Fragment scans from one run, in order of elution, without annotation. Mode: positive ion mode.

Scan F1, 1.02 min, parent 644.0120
222.0043 75
291.1688 112
331.8580 78
394.9742 72
455.9847 71
459.0182 77
540.0010 117
580.9571 72
583.0295 86
602.0264 207
603.0020 93
603.0547 92
640.9980 87
644.0067 999

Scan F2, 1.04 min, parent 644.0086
278.1021 79
330.9977 73
413.2729 65
435.9838 67
481.8400 76
519.9943 63
540.0019 58
542.0112 60
562.0084 60
602.0256 234
603.0153 57
623.0136 65
638.9811 71
644.0141 999

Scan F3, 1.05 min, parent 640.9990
337.0581 165
346.8712 104
399.8594 76
453.1886 100
501.1805 123
517.9977 136
518.6247 189
539.9940 161
542.0007 123
552.8392 83
602.0165 999
603.0228 318
603.1752 106
622.0122 117

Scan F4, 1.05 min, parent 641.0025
182.0485 140
341.9778 96
411.3205 78
438.8307 106
518.0721 152
539.9922 193
540.0626 170
553.8127 69
582.0192 83
601.9185 140
602.0204 999
602.5013 76
603.0218 473
604.9727 80

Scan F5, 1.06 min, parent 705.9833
276.9269 123
331.8596 118
455.9865 126
539.0193 111
559.9622 136
592.0173 133
602.0148 391
602.0393 360
643.9557 106
644.0104 854
645.0194 446
685.9868 352
690.9922 121
705.9788 999

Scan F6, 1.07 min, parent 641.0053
409.3420 74
415.0843 100
432.7367 133
457.9881 63
518.0005 81
541.9596 93
562.9977 60
582.0159 205
602.0234 999
603.0156 121
603.0663 94
612.0038 75
637.9676 91
641.0125 263

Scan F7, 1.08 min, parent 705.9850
338.1472 159
357.0831 168
417.9041 174
483.1124 136
518.0163 146
602.0220 999
603.0286 177
618.0016 138
635.0999 164
644.0142 592
645.0153 323
645.9979 174
686.0002 161
705.9833 887

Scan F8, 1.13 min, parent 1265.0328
355.0697 161
448.7299 141
531.1336 121
606.8602 149
628.1142 149
644.0134 999
645.0134 262
674.6366 151
853.6359 99
876.5979 117
880.1481 107
951.5387 208
1064.8241 107
1214.3596 103

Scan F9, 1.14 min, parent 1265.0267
454.7642 106
495.1287 79
518.1927 81
520.7014 123
561.5002 106
644.0092 999
644.2552 146
645.0119 199
705.9934 99
778.4338 150
917.9675 79
1065.6731 91
1139.7518 88
1208.6277 125

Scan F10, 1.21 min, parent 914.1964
155.0278 97
239.9166 104
291.1552 128
293.0934 99
293.1768 999
294.1750 293
310.9236 98
486.4621 122
626.7203 115
644.0018 370
650.7655 94
670.9590 105
707.0580 126
718.8638 104

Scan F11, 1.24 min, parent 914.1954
226.8782 174
293.1751 999
294.1806 151
295.1859 75
296.1772 92
377.0140 114
543.3969 78
602.0341 92
621.6740 87
644.0172 255
697.9701 79
751.3649 100
756.8595 89
759.7932 99

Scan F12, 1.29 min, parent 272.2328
100.1138 999
127.0874 57
145.0176 84
209.1641 371
210.1717 42
227.1737 419
227.2198 112
228.1734 117

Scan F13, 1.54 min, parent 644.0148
186.9670 137
230.9315 170
266.9296 166
287.9532 160
332.2001 182
339.9412 195
463.0182 239
480.7885 149
518.0055 151
555.9616 137
582.0291 143
602.0145 999
603.0399 252
641.0147 151

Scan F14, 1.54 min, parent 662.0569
192.0350 106
346.9660 104
365.7431 94
415.9733 116
438.9196 71
519.9822 87
539.9849 73
601.9806 70
603.0230 106
621.9236 130
621.9872 999
622.0748 143
637.9666 66
644.9820 82

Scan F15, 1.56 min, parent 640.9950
439.7890 287
493.9333 252
501.8690 208
516.8148 228
526.8348 208
539.9949 260
540.0671 287
550.0369 228
582.0552 236
601.7472 248
602.0051 999
602.0471 767
602.2169 307
640.9860 228

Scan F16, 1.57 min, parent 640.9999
287.0841 59
406.8144 64
487.7994 86
535.8508 59
537.9849 59
538.0472 61
540.0108 160
579.0648 85
582.0105 58
597.9695 84
601.9429 90
602.0301 999
603.0586 165
638.0504 70

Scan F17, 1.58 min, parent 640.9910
99.9885 403
168.0028 265
280.9850 223
304.1152 328
329.9665 229
329.9950 259
412.9057 238
476.6994 292
563.0551 229
581.9886 289
601.9189 253
601.9961 999
602.0438 632
606.5159 244

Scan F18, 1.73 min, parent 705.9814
144.1003 200
401.1151 143
477.9471 145
506.8119 166
581.9167 131
582.0630 194
602.0311 491
622.0378 186
625.8763 155
644.0046 999
645.0081 394
665.9387 208
685.9601 355
705.9754 710

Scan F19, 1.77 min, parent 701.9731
250.0784 87
308.9748 112
360.8252 98
389.0182 105
390.0658 201
397.0674 176
397.9389 88
520.8444 105
548.3938 108
582.0104 150
602.0201 178
602.1029 100
644.0040 999
645.0140 95

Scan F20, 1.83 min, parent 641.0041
244.8309 86
265.0577 80
310.9882 99
349.9525 87
478.0032 78
513.8532 84
521.7728 87
540.0186 108
564.0328 93
582.0109 87
595.1771 106
602.0246 999
603.0241 174
641.0033 331

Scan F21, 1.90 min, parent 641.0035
138.9760 98
303.0819 94
308.2835 118
362.0341 111
373.9588 94
502.7079 75
539.9810 92
540.0233 104
557.9977 68
581.9939 172
601.9695 89
602.0244 999
603.0308 214
641.0031 233

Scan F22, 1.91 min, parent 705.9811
102.9664 164
173.0462 209
190.9192 200
412.8714 128
517.9949 139
520.0122 176
527.1432 157
534.0846 139
602.0201 999
622.0272 162
644.0139 305
677.9715 138
687.9634 154
705.9796 653

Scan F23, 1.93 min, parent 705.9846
256.0883 93
337.9864 94
414.0067 99
455.9989 109
519.9768 109
552.9802 159
582.0082 141
602.0220 692
622.0320 99
643.9445 147
644.0032 426
685.9791 215
686.9667 121
705.9756 999

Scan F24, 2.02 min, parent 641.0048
248.9863 77
329.0000 58
349.9653 51
455.9845 83
472.7811 46
538.0139 51
539.9877 104
542.9988 60
582.0101 190
602.0227 999
602.8700 43
603.0157 213
604.0157 158
622.0320 60

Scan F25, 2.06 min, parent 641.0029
276.9906 70
426.8021 77
477.9837 79
517.9937 65
528.1432 62
541.0222 87
561.9801 73
601.9651 114
602.0197 999
603.0365 191
621.0876 65
630.9893 94
637.9865 66
641.0111 62

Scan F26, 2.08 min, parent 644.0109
314.9614 121
352.8861 170
451.8377 166
497.9937 132
518.0023 378
538.0681 130
540.0047 182
558.0695 120
582.9728 128
602.0344 232
603.0201 232
617.9711 143
639.9726 173
644.0064 999

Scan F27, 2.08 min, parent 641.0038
349.0131 210
455.9853 159
456.8350 198
509.7242 131
519.2413 122
531.1230 145
570.6782 127
582.0280 143
595.9608 157
602.0174 999
603.0237 239
603.1099 124
620.5644 145
622.0306 168

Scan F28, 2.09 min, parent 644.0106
246.0027 204
266.9885 112
371.9529 121
395.9614 141
523.0063 169
537.9891 112
542.0012 141
556.9819 113
562.0071 156
602.0242 999
603.0397 150
617.9854 124
637.9917 130
644.0150 935

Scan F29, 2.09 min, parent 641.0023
125.0336 78
174.0786 97
276.9965 90
314.9669 105
395.0768 98
408.7594 85
485.6896 87
531.0150 82
582.0067 87
602.0226 999
603.0168 224
604.0151 186
624.0317 88
640.9977 114

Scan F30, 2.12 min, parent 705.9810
356.0179 110
562.0136 110
567.9609 89
582.0233 91
602.0228 999
602.1072 158
602.5651 148
643.9061 109
644.0162 700
645.0308 142
657.9764 107
685.9711 254
686.9898 94
688.0117 91

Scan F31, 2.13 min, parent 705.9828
366.9230 127
395.9689 127
409.9212 123
453.2168 153
518.0023 138
536.9988 132
574.5488 165
582.0082 182
602.0305 477
644.0157 999
645.0106 322
659.9818 216
685.9568 218
686.0056 146

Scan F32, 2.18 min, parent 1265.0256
140.0710 113
341.6827 55
544.2156 57
553.0618 90
583.7471 76
608.7545 55
622.0225 56
643.8881 55
644.0110 999
645.0226 63
770.4537 67
857.2525 115
1085.5754 68
1158.8411 100

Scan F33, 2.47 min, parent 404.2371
112.9894 91
144.1005 133
156.0627 121
158.1172 999
159.0814 116
180.0511 99
249.3104 84
257.1931 98
276.0395 200
279.9905 183
285.1845 133
307.1244 99
321.2263 124
371.1674 94

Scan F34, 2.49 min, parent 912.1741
136.0403 71
291.1588 999
292.1678 64
293.1753 350
294.1797 146
378.7865 85
490.5333 90
495.9113 71
622.0455 74
640.8430 70
644.0153 201
711.6263 70
751.8093 72
841.9426 63

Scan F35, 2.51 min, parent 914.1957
257.0106 59
289.1508 64
291.1545 695
292.1532 369
293.1718 999
294.1774 118
409.3407 76
412.8277 58
616.1038 72
644.0070 632
663.3069 70
716.9136 71
814.2972 136
820.2595 71

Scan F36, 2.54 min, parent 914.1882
217.1207 163
233.1162 124
291.1571 794
293.1757 999
294.2000 129
418.9880 107
622.0375 118
644.0098 455
693.1231 123
706.3282 106
712.0667 242
712.9720 121
781.1136 128
794.9857 146

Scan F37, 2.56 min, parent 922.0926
297.1027 47
301.0166 73
301.0741 999
301.1532 70
302.0765 194
303.0737 54
594.5417 74
711.9097 52
745.0056 54

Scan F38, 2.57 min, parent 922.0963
201.0968 41
226.0236 41
228.8232 52
301.0717 999
302.0800 135
303.0710 86
601.0262 43
622.0255 42

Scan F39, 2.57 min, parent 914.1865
270.8348 108
274.0663 112
287.0823 135
291.1573 151
293.1307 97
293.1720 999
294.0939 99
323.0463 117
636.0148 96
644.0210 151
680.0627 96
705.0811 117
784.1079 91
839.5616 104

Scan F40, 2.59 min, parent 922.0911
226.0273 52
301.0735 999
302.0854 107
303.0648 63
371.0605 54
412.9693 47
422.4707 42
529.9730 44
644.0069 45
698.9242 43

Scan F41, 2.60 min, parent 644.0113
292.9163 133
331.9536 136
375.9604 106
434.9698 106
495.9787 139
519.1646 113
524.8101 132
535.9993 102
601.9630 164
602.0270 554
603.0317 260
617.9661 107
637.9756 139
644.0118 999

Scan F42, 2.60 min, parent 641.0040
268.8799 127
334.8419 83
417.9916 84
482.9360 83
507.2925 139
518.0101 87
540.0090 124
547.2116 125
601.9687 143
602.0225 999
603.0328 176
619.9631 111
623.0428 103
641.0004 324

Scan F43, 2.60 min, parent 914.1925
293.1719 999
294.1733 205
644.0082 119

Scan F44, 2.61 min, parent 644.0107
145.1023 115
311.9429 109
393.9984 107
460.9835 102
474.0478 95
540.0091 148
552.6551 112
562.0215 141
582.7451 120
602.0258 999
603.0198 231
623.2967 137
637.9882 108
644.0114 653

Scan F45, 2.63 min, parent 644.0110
212.1087 124
228.9704 128
242.8811 162
245.0786 150
371.9764 107
460.1917 110
581.9968 200
582.0338 112
602.0258 999
602.9695 126
603.0333 238
622.0374 137
639.9985 160
644.0134 618

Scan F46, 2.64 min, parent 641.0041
211.1004 136
333.3458 106
355.0012 104
405.1043 115
431.1985 104
459.0689 190
475.0693 143
479.0515 108
534.0925 108
540.0110 175
582.0330 137
592.9894 112
602.0195 999
604.0027 136

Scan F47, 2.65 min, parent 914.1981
257.0342 87
291.1558 77
293.0508 109
293.1165 105
293.1734 999
294.1336 78
294.1800 204
295.1721 90
457.0476 81
487.4644 107
518.6110 88
562.3119 105
644.0261 105
670.1112 110

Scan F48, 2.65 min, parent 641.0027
235.0575 324
298.9825 246
369.0691 150
371.0859 137
378.1283 144
393.9671 176
396.1671 137
412.2030 137
454.0630 144
540.0041 159
583.0485 203
589.9782 155
602.0218 999
641.0007 484

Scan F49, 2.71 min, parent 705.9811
182.0434 130
201.1271 152
399.0630 118
410.9922 147
503.8733 97
522.0318 141
602.0253 385
609.0227 97
622.0341 110
644.0111 422
645.0325 100
646.0226 126
685.9595 174
705.9864 999

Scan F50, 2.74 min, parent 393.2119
146.1158 92
149.0252 214
169.0196 95
171.1119 77
184.0598 98
190.0683 77
195.0896 85
284.8667 96
291.0750 68
293.7828 66
301.1462 93
319.9978 105
387.4757 61
393.2154 999

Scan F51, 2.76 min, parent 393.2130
130.0748 70
146.1148 55
149.0160 89
160.0718 91
202.0370 91
229.9216 89
235.0435 71
246.9155 74
286.9197 67
300.0638 70
311.9501 81
343.2191 58
375.9593 69
393.2116 999

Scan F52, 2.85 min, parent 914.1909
277.1684 53
292.1572 59
293.0542 56
293.1712 999
294.1742 167
295.1714 70
480.6535 87
551.1798 56
569.4954 72
571.5203 75
585.1851 64
644.0157 183
765.2891 69
776.8616 53

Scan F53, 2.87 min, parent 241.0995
108.0427 76
153.0589 39
154.0712 65
168.0622 139
181.0755 209
182.0849 398
183.0674 61
209.0820 91
241.0982 999

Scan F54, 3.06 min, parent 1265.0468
151.0134 78
409.1619 93
644.0173 999
645.0188 279
646.1902 78
701.7586 137
799.3279 103
850.8831 101
873.9160 93
884.3565 157
927.6836 101
983.1122 85
1123.5123 93
1150.9784 102

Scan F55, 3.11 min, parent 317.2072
98.0959 189
99.1008 70
102.0537 41
105.0360 76
144.1010 43
149.0599 86
158.1179 999
159.1216 339
198.1240 43
210.0367 43

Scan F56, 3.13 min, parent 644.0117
162.0694 149
213.1262 96
234.1109 110
266.9956 118
280.9761 96
349.8521 93
477.0117 96
490.0341 99
508.0659 101
535.0714 103
583.0189 123
602.0225 999
603.0214 210
644.0125 878

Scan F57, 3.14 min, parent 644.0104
193.0930 118
403.7327 121
433.0092 121
454.9662 114
520.0198 147
542.0253 150
562.0120 162
582.0128 195
602.0253 999
603.0301 211
603.0940 134
619.9751 143
632.5170 205
644.0094 527

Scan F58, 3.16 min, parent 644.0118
172.0380 112
227.9905 107
381.1110 146
475.9904 112
509.1051 109
540.0165 322
542.9979 106
582.0225 176
599.9713 113
602.0235 999
603.0302 314
604.0203 129
619.9623 136
644.0086 718

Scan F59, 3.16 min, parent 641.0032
219.0544 58
239.0695 71
288.9292 75
334.9829 62
390.2095 71
397.2303 56
579.3306 58
582.0196 64
601.9702 83
602.0276 999
603.0139 155
617.7731 78
630.9932 65
641.0039 107

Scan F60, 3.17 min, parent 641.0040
291.9422 89
310.1847 83
330.9925 116
339.0224 143
393.9870 80
408.0119 78
498.2760 72
505.7171 70
518.0131 150
540.0214 124
582.0284 115
602.0250 999
603.0287 141
640.9977 199

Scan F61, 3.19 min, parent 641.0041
274.9318 78
287.9885 128
310.9948 77
311.9586 82
315.1613 73
318.9879 109
436.6661 84
458.0007 92
465.6590 84
582.0093 181
596.0900 75
602.0213 999
603.0352 306
641.0006 173

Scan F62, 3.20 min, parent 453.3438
182.1535 586
182.1760 165
186.9197 178
199.2252 370
209.1653 597
210.1484 486
226.1902 400
227.1757 432
323.2466 197
326.2781 298
335.2574 203
435.3234 170
436.3381 174
453.3432 999

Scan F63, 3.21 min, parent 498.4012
128.0696 159
192.0659 129
209.1319 186
209.1648 562
210.1601 225
211.1710 142
226.1920 158
228.1814 123
269.1010 117
283.0331 152
335.2455 152
435.3361 604
453.3401 999
454.3450 314

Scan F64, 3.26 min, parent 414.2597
145.0589 117
158.1152 999
211.9972 78
212.9923 94
226.0208 93
256.0806 99
257.0485 106
265.0234 123
295.1888 256
324.0745 78
324.2192 90
325.0825 81
327.2049 99
336.0867 113

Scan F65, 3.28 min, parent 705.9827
145.1904 235
220.0970 136
282.1550 140
393.0073 153
460.1119 129
515.0660 134
600.8179 155
602.0349 492
622.0235 258
644.0069 999
645.0209 183
662.4067 133
688.1487 131
705.9839 499

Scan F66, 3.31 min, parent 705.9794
184.0062 163
286.9681 145
325.9376 135
349.1039 129
366.9820 140
386.0971 142
540.0175 129
562.1584 137
602.0294 307
603.4542 129
622.0032 160
644.0050 999
645.0306 207
685.9800 149

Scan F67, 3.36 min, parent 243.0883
103.0544 151
130.0762 182
145.0736 133
170.0733 126
171.0919 130
172.0891 848
173.0889 144
197.0202 114
198.0690 999
199.0665 100
199.0880 93
200.0782 133
216.0755 806
217.0868 128

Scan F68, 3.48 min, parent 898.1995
275.1686 41
277.1777 999
278.1368 163
278.1813 213
279.1397 51
644.0145 170

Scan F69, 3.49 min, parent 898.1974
218.1140 166
276.1309 49
277.1759 999
278.1320 143
278.1806 337
500.1484 44
574.2734 44
610.8916 45
644.0120 155
645.0294 61
660.9715 47
700.9171 43
703.8891 58
737.9491 44

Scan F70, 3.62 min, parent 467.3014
131.0704 155
133.0889 999
166.0787 153
173.0890 114
177.1128 442
189.0084 166
199.0903 172
221.1411 133
241.0420 121
289.0208 112
291.0521 121
358.9841 114
365.0259 120
410.0042 164

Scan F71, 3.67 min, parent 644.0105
213.1255 186
279.1330 94
282.8654 96
290.9846 109
308.9326 114
320.9360 120
345.0724 95
453.9958 119
499.2230 103
539.0141 97
581.9934 167
602.0300 508
637.9770 96
644.0081 999

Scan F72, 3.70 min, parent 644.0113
134.9978 136
278.0962 131
284.0666 152
294.1746 154
319.1254 144
432.9680 142
481.0070 131
518.0005 267
520.0281 156
582.0088 169
599.9917 147
602.0248 999
639.9502 131
644.0060 674

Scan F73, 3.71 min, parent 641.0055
158.1161 231
247.1099 191
252.0786 209
286.9847 166
339.2923 165
351.9321 175
382.0462 166
444.8605 245
484.3057 169
591.2449 152
602.0233 999
603.0370 297
604.0194 173
638.3500 152

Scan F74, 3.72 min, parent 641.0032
194.1163 128
253.0852 139
307.9540 90
348.9713 104
390.7968 80
392.1521 95
520.9843 83
602.0182 999
602.1036 121
603.0340 209
624.2634 91
625.2776 157
631.0355 128
640.9987 200

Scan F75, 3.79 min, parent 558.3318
131.0712 357
133.0874 723
144.0730 116
177.1102 999
186.1047 179
221.1370 296
225.1105 146
321.9991 146
337.1459 199
351.1256 156
375.2217 160
440.9738 118
463.2522 132
481.2608 158

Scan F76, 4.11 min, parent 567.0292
102.0689 120
133.0859 999
168.1064 142
177.1133 168
184.0769 96
210.1113 195
219.1261 133
239.1410 79
252.1497 115
350.1863 143
391.1686 96
408.7977 155
468.2447 78
471.1134 77

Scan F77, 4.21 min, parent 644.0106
133.0850 121
177.1121 104
186.9633 125
205.1372 111
270.9565 109
331.9519 100
472.1576 105
498.0018 132
582.0216 186
602.0239 999
603.0229 99
639.9774 120
640.9927 208
644.0120 491

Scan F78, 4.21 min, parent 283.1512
123.0618 100
131.0342 108
157.1021 100
177.0873 999
178.0950 107
179.9893 55
188.0673 87
191.1726 100
200.2080 133
200.8560 80
233.9146 67
257.0070 100

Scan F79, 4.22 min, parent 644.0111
133.0821 104
134.0983 124
183.9545 128
229.1563 115
261.1350 146
413.2047 109
435.2213 106
517.9249 106
582.0115 145
597.3410 129
602.0186 999
603.0329 161
639.9612 161
644.0133 463

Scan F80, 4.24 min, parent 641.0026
144.0837 94
155.0998 106
380.8363 92
455.9915 67
466.1054 67
496.9741 67
506.9839 68
518.0024 109
539.9985 83
596.1096 74
601.0928 105
602.0239 999
603.0402 164
639.3552 86

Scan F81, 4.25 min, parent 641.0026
133.0878 196
137.1193 92
144.1022 87
166.0846 114
323.1916 90
368.9920 127
409.2849 86
428.8745 109
586.2942 113
595.5828 108
602.0164 999
603.0338 200
611.3437 163
641.0107 161

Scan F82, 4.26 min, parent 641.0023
118.9949 134
133.0895 271
309.9559 180
469.2369 126
481.2386 129
503.1035 135
520.8583 183
549.1738 142
582.0189 175
601.4335 157
602.0293 999
603.0306 395
631.0049 185
637.9170 153

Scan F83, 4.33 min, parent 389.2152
114.0563 150
132.9734 83
138.9842 122
149.0197 140
177.0158 128
177.0879 999
178.0888 84
207.1013 340
227.0916 100
238.9216 96
247.1414 79
248.8563 89
274.8999 96
353.9623 81

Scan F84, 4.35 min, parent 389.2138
163.0086 52
177.0881 999
178.0853 73
197.0157 52
207.1014 232
208.9976 56
220.1350 58
223.1398 56
225.0784 59
253.1328 156
283.1503 76
284.9200 56
328.0829 53
338.0736 64

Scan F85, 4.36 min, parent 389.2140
100.9723 102
123.0716 105
149.0249 113
157.0343 123
177.0900 999
178.0917 176
187.1488 88
193.1171 162
207.1005 387
229.0433 164
250.8483 112
253.1243 143
253.9870 115
258.9836 120

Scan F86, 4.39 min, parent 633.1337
131.0700 137
133.0871 999
155.0977 115
168.1176 131
170.0209 96
178.1134 93
193.0841 118
207.0534 132
219.1341 93
221.1420 164
236.0638 104
284.2122 94
437.2199 124
525.2789 154

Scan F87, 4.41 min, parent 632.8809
102.0694 253
124.0809 245
133.0866 999
134.0902 325
144.0669 206
168.1094 282
177.1115 295
225.1098 196
229.1353 194
259.9421 257
265.1620 194
345.2229 225
523.0635 194
535.0748 251

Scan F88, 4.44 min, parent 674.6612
117.0891 117
124.0801 459
133.0853 999
146.0924 335
155.0961 256
166.0926 124
177.1115 945
178.1149 164
188.0967 148
199.1212 119
214.0543 138
221.1404 388
248.0914 116
265.1668 122

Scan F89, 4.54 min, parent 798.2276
102.0675 207
113.0682 125
131.0691 219
133.0869 788
144.0788 104
155.1052 148
177.1112 999
199.1269 118
221.1364 143
232.1292 155
265.1690 104
276.1508 133
668.7838 182
795.4635 145

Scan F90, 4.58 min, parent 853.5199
124.0795 216
131.0712 136
133.0864 999
168.1100 117
175.0980 107
177.1136 669
219.1217 230
221.1376 145
227.1276 98
243.1563 114
284.1434 104
507.1040 99
591.3488 127
744.3696 119

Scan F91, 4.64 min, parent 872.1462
127.0375 106
136.9222 96
186.9041 108
188.1009 85
251.0688 119
251.1233 999
252.1352 93
348.0173 69
355.0975 147
390.1579 95
516.9641 77
608.6478 69
644.0123 417
645.0137 90

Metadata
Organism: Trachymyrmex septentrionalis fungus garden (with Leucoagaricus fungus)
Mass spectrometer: maXis
Study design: Fungus gardens of the ant Trachymyrmex septentrionalis were collected from colonies at several sites and extracted with dichloromethane-methanol. The study is a survey of fungus garden chemistry by LC-MS/MS, with solvent blanks and standard mixes as controls.
Latitude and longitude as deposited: 33.08 N, 81.77 W
Health: healthy
Material: fungus garden
Setting: Georgia (colony collection site)
Method: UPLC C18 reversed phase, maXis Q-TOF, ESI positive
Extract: dichloromethane-methanol 2:1
Title: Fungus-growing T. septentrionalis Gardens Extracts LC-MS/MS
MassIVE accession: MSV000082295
